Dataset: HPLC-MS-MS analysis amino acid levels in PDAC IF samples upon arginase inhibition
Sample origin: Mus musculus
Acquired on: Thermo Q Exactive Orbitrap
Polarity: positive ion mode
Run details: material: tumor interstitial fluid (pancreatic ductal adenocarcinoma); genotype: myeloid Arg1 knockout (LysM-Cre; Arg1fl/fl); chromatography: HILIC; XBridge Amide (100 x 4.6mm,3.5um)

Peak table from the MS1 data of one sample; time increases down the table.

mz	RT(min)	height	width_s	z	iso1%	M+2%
155.0870	4.85	5.7e4	47	-	-	-
297.2016	4.85	4.8e4	26	-	-	-
225.1888	4.85	4.4e4	89	-	-	-
113.0709	4.85	3.1e4	33	-	-	-
261.1307	4.88	2.8e5	38	1	10	-
184.0028	4.88	9.1e4	59	-	-	-
279.1024	4.88	3.4e4	33	-	-	-
192.1439	4.92	3.5e4	25	-	-	-
192.1770	4.92	3.0e4	21	-	-	-
192.1499	4.95	1.8e5	25	-	-	-
302.2433	4.97	1.2e5	47	-	-	-
310.2009	4.97	3.7e4	49	-	-	-
91.0582	4.97	3.2e4	63	-	-	-
193.1563	5.00	5.3e4	39	-	-	-
459.3510	5.02	3.9e4	29	-	-	-
453.3428	5.05	6.2e5	38	-	-	-
398.3118	5.05	4.4e5	37	1	20	-
491.2986	5.05	3.3e5	28	1	32	7
192.1504	5.05	2.0e5	35	-	-	-
176.9921	5.05	3.6e4	38	-	-	-
192.1894	5.05	3.2e4	19	-	-	-
217.1044	5.07	2.4e5	43	1	10	-
192.9659	5.07	3.1e4	38	-	-	-
362.2408	5.17	2.1e5	31	1	18	-
249.1571	5.17	1.6e5	37	-	-	-
245.1148	5.17	6.3e4	63	-	-	-
173.0782	5.17	4.3e4	33	-	-	-
208.1540	5.17	3.7e4	35	-	-	-
127.1229	5.17	3.3e4	107	-	-	-
271.8057	5.17	3.2e4	50	-	-	-
358.3673	5.19	2.3e5	27	1	29	-
434.3118	5.19	7.8e4	63	1	29	-
199.8701	5.19	3.2e4	50	-	-	-
123.0514	5.29	6.3e4	7	-	-	-
164.9672	5.29	4.2e4	25	-	-	-
438.3782	5.29	3.7e4	24	-	-	-
287.2349	5.29	3.7e4	34	-	-	-
482.4040	5.29	3.6e4	25	-	-	-
399.7758	5.29	3.2e4	19	-	-	-
300.8218	5.29	3.1e4	43	-	-	-
488.4331	5.29	2.9e4	22	-	-	-
123.0508	5.32	5.9e4	27	-	-	-
372.2583	5.32	4.5e4	15	-	-	-
180.1092	5.32	4.5e4	47	-	-	-
309.8693	5.32	4.3e4	16	-	-	-
282.8505	5.32	4.0e4	40	-	-	-
426.7944	5.32	3.9e4	13	-	-	-
393.1881	5.32	3.1e4	16	-	-	-
123.9407	5.34	3.0e5	47	-	-	-
192.1558	5.34	2.9e5	13	-	-	-
240.8659	5.34	1.9e5	18	-	-	-
224.8920	5.34	1.5e5	21	-	-	-
141.9127	5.34	1.1e5	41	-	-	-
325.8431	5.34	7.9e4	16	-	-	-
107.9667	5.34	7.4e4	47	-	-	-
208.9182	5.34	6.1e4	16	-	-	-
341.8170	5.34	5.5e4	15	-	-	-
184.0601	5.34	4.5e4	16	-	-	-
148.9932	5.34	4.4e4	44	-	-	-
410.8205	5.34	2.9e4	9	-	-	-
242.1133	5.34	2.8e4	10	-	-	-
86.0236	5.37	3.0e4	40	-	-	-
82.0417	5.37	3.0e4	50	-	-	-
242.8640	5.39	4.0e4	16	-	-	-
286.2482	5.41	9.2e4	25	-	-	-
374.3621	5.41	9.2e4	16	-	-	-
298.8243	5.41	6.9e4	43	-	-	-
177.0391	5.41	6.7e4	16	-	-	-
194.0656	5.41	6.0e4	15	-	-	-
314.7984	5.41	4.5e4	44	-	-	-
394.3521	5.41	3.1e4	22	-	-	-
330.3361	5.44	1.5e5	13	1	24	-
207.1237	5.44	1.0e5	10	-	-	-
316.3204	5.44	7.1e4	10	-	-	-
213.8471	5.44	6.9e4	50	-	-	-
416.2849	5.44	6.2e4	12	-	-	-
356.3517	5.44	5.1e4	10	-	-	-
344.3151	5.44	4.8e4	10	-	-	-
236.1662	5.44	4.3e4	43	-	-	-
181.8994	5.44	4.2e4	53	-	-	-
437.2141	5.44	4.1e4	9	-	-	-
166.0974	5.44	3.9e4	33	-	-	-
165.1135	5.44	3.7e4	63	-	-	-
100.0392	5.44	3.5e4	56	-	-	-
444.3312	5.44	3.1e4	27	-	-	-
346.3309	5.47	7.1e5	16	1	20	-
83.0577	5.47	9.1e4	67	-	-	-
372.3466	5.47	8.7e4	22	1	27	-
291.1201	5.47	7.7e4	12	-	-	-
460.3109	5.47	7.0e4	10	-	-	-
466.1744	5.47	5.7e4	5	-	-	-
143.0814	5.47	3.6e4	53	-	-	-
318.2995	5.49	1.2e5	10	-	-	-
481.2401	5.49	5.2e4	10	-	-	-
192.1558	5.51	6.8e5	13	1	19	-
288.2894	5.51	2.4e5	8	-	-	-
270.1909	5.51	1.1e5	8	-	-	-
182.0812	5.51	3.8e4	25	-	-	-
454.3885	5.54	8.2e5	6	1	32	-
258.2790	5.54	7.6e5	6	-	-	-
